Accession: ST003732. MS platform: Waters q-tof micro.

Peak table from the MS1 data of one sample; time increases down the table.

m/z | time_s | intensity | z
850.614 | 380 | 1.4e3 | -
696.625 | 380 | 2.0e3 | 1
656.630 | 380 | 2.0e3 | 1
923.718 | 380 | 1.4e3 | -
996.734 | 380 | 1.4e3 | -
852.649 | 380 | 1.0e4 | -
974.757 | 380 | 9.2e3 | 1
948.741 | 380 | 6.5e3 | 1
721.507 | 380 | 3.0e3 | -
708.505 | 381 | 2.4e3 | 1
906.258 | 381 | 1.6e3 | -
922.727 | 381 | 3.5e3 | 1
907.262 | 381 | 1.8e3 | 1
708.613 | 381 | 1.4e3 | -
671.541 | 381 | 1.4e3 | 1
841.709 | 381 | 2.3e3 | -
655.563 | 381 | 2.1e3 | -
1076.804 | 381 | 1.7e3 | 1
908.251 | 381 | 1.5e3 | -
186.222 | 381 | 1.4e3 | -
906.272 | 381 | 1.4e3 | -
680.666 | 381 | 1.0e4 | 1
860.693 | 381 | 3.2e3 | 1
666.651 | 382 | 1.6e3 | 1
880.714 | 382 | 6.5e3 | 1
708.679 | 382 | 2.0e3 | -
1050.787 | 383 | 5.8e3 | 1
824.614 | 383 | 2.6e3 | -
672.614 | 383 | 2.8e3 | -
975.795 | 383 | 2.0e3 | -
858.694 | 384 | 7.2e3 | 1
870.735 | 384 | 2.0e3 | -
760.585 | 384 | 1.9e3 | -
870.769 | 384 | 1.9e3 | -
722.512 | 384 | 1.8e3 | -
884.710 | 385 | 8.0e3 | 1
843.729 | 385 | 3.0e3 | -
896.711 | 385 | 2.6e3 | -
855.702 | 385 | 2.3e3 | -
1022.754 | 385 | 1.6e3 | -
902.668 | 385 | 1.4e3 | -
854.678 | 385 | 3.1e3 | -
708.500 | 385 | 1.9e3 | 1
871.752 | 385 | 1.9e3 | 1
838.686 | 385 | 1.6e3 | -
972.740 | 385 | 2.7e3 | 1
697.555 | 385 | 1.5e3 | 1
820.682 | 385 | 1.4e3 | -
837.677 | 386 | 1.9e3 | -
853.675 | 386 | 1.5e3 | -
829.709 | 386 | 5.5e3 | -
908.705 | 386 | 1.6e3 | -
831.592 | 386 | 2.5e3 | 1
1002.799 | 386 | 1.4e3 | -
815.614 | 386 | 1.4e3 | -
784.647 | 386 | 1.8e3 | 1
789.607 | 386 | 2.2e3 | -
811.660 | 386 | 1.6e3 | -
790.572 | 387 | 2.6e3 | -
805.576 | 387 | 1.8e3 | 1
948.741 | 387 | 2.9e3 | 1
675.641 | 387 | 1.4e3 | -
832.680 | 387 | 7.0e3 | -
856.715 | 387 | 3.5e3 | -
818.654 | 387 | 2.7e3 | 1
802.651 | 387 | 5.0e3 | -
839.698 | 387 | 4.5e3 | 1
694.684 | 388 | 5.5e3 | 1
828.677 | 388 | 4.2e3 | -
803.667 | 388 | 2.1e3 | -
907.733 | 388 | 1.4e3 | -
694.681 | 388 | 6.1e3 | 1
1026.793 | 388 | 3.6e3 | 1
676.657 | 388 | 2.4e3 | -
946.726 | 389 | 5.8e3 | 1
687.584 | 389 | 1.4e3 | -
790.679 | 389 | 1.6e3 | -
630.617 | 389 | 5.0e3 | 1
706.681 | 389 | 2.7e3 | 1
722.515 | 389 | 1.5e3 | 1
648.626 | 389 | 3.7e3 | 1
880.712 | 389 | 3.5e3 | 1
670.610 | 390 | 5.5e3 | -
708.507 | 390 | 2.6e3 | -
922.728 | 390 | 2.6e3 | 1
662.585 | 390 | 8.4e3 | 1
662.651 | 390 | 1.7e3 | -
682.681 | 391 | 4.9e3 | -
102.128 | 391 | 3.0e3 | -
644.627 | 391 | 2.4e3 | -
700.595 | 391 | 1.8e3 | -
842.654 | 391 | 1.7e3 | 1
852.687 | 391 | 3.1e3 | 1
663.582 | 391 | 3.0e3 | 1
826.666 | 391 | 2.5e3 | 1
851.698 | 391 | 2.0e3 | -
1077.807 | 391 | 3.4e3 | 1
684.624 | 391 | 2.4e3 | 1
368.340 | 391 | 1.4e3 | -
630.582 | 392 | 7.7e3 | 1
385.346 | 392 | 5.0e3 | -
643.577 | 392 | 7.0e3 | 1
1076.806 | 392 | 4.4e3 | -
623.480 | 392 | 9.2e3 | 1
367.335 | 392 | 5.8e3 | 1
607.507 | 392 | 4.1e3 | 1
629.563 | 392 | 1.7e3 | -
386.349 | 392 | 1.7e3 | -
668.650 | 392 | 1.6e3 | -
974.756 | 392 | 2.3e3 | -
815.714 | 393 | 2.0e3 | -
836.692 | 393 | 4.0e3 | -
814.712 | 393 | 3.0e3 | -
1052.799 | 393 | 1.6e3 | 1
674.582 | 394 | 6.2e3 | 1
948.741 | 394 | 5.6e3 | 1
694.678 | 394 | 2.9e3 | -
658.610 | 395 | 9.9e3 | 1
618.618 | 395 | 7.4e3 | 1
636.627 | 395 | 3.5e3 | -
774.669 | 395 | 3.2e3 | 1
786.645 | 395 | 2.9e3 | -
800.689 | 395 | 2.5e3 | 1
668.616 | 395 | 1.9e3 | 1
760.584 | 395 | 1.8e3 | -
875.728 | 395 | 2.4e3 | -
817.643 | 395 | 1.9e3 | -
688.610 | 395 | 1.7e3 | 1
804.686 | 395 | 1.4e3 | -
807.588 | 395 | 3.6e3 | 1
847.291 | 395 | 3.3e3 | 1
715.561 | 395 | 2.1e3 | -
631.566 | 395 | 2.0e3 | 1
781.461 | 395 | 2.0e3 | 1
673.633 | 395 | 1.9e3 | -
920.708 | 396 | 5.0e3 | 1
786.656 | 396 | 4.7e3 | -
607.569 | 396 | 4.2e3 | 1
846.293 | 396 | 3.3e3 | -
673.569 | 396 | 2.8e3 | -
875.712 | 396 | 2.5e3 | -
689.547 | 396 | 2.3e3 | 1
631.559 | 396 | 1.9e3 | 1
896.701 | 396 | 1.7e3 | -
790.557 | 396 | 2.1e3 | -
699.589 | 396 | 1.9e3 | 1
808.584 | 396 | 1.5e3 | 1
812.668 | 396 | 1.5e3 | -
622.518 | 396 | 2.7e3 | -
826.704 | 396 | 1.6e3 | -
818.643 | 396 | 1.6e3 | -
609.581 | 396 | 1.4e3 | -
788.662 | 396 | 3.1e3 | -
765.593 | 396 | 2.9e3 | 1
1189.094 | 396 | 1.7e3 | 1
565.556 | 397 | 1.0e4 | 1
621.523 | 397 | 7.4e3 | 1
583.566 | 397 | 6.2e3 | 1
787.658 | 397 | 3.0e3 | 1
1188.108 | 397 | 2.7e3 | -
664.457 | 397 | 2.3e3 | -
813.677 | 397 | 1.4e3 | -
791.613 | 397 | 3.4e3 | 1
781.573 | 397 | 3.2e3 | 1
715.579 | 397 | 1.5e3 | -
313.274 | 397 | 5.6e3 | 1
647.556 | 397 | 4.6e3 | -
760.642 | 397 | 4.5e3 | 1
1027.795 | 397 | 2.9e3 | 1
1189.117 | 397 | 1.9e3 | -
1079.825 | 397 | 2.5e3 | -
634.649 | 397 | 2.4e3 | -
782.568 | 397 | 1.6e3 | -
1026.788 | 398 | 3.2e3 | -
663.533 | 398 | 4.1e3 | 1
1078.824 | 398 | 3.1e3 | -
868.679 | 398 | 6.2e3 | 1
642.604 | 398 | 1.7e3 | -
874.719 | 399 | 1.0e4 | -
721.508 | 399 | 3.4e3 | -
950.757 | 399 | 5.0e3 | 1
869.670 | 399 | 1.7e3 | 1
894.693 | 399 | 6.2e3 | 1
708.524 | 399 | 2.3e3 | 1
962.680 | 399 | 1.4e3 | -
936.672 | 399 | 1.6e3 | 1
1052.805 | 400 | 1.0e4 | 1
664.662 | 400 | 2.2e3 | 1
686.638 | 400 | 2.1e3 | 1
832.696 | 400 | 5.4e3 | 1
634.645 | 400 | 2.3e3 | 1
790.584 | 400 | 1.4e3 | -
684.613 | 401 | 3.4e3 | -
705.543 | 401 | 3.2e3 | -
777.662 | 401 | 1.9e3 | -
736.646 | 401 | 8.9e3 | 1
757.575 | 401 | 8.4e3 | 1
731.560 | 401 | 7.1e3 | -
741.601 | 401 | 5.4e3 | -
689.573 | 401 | 2.3e3 | 1
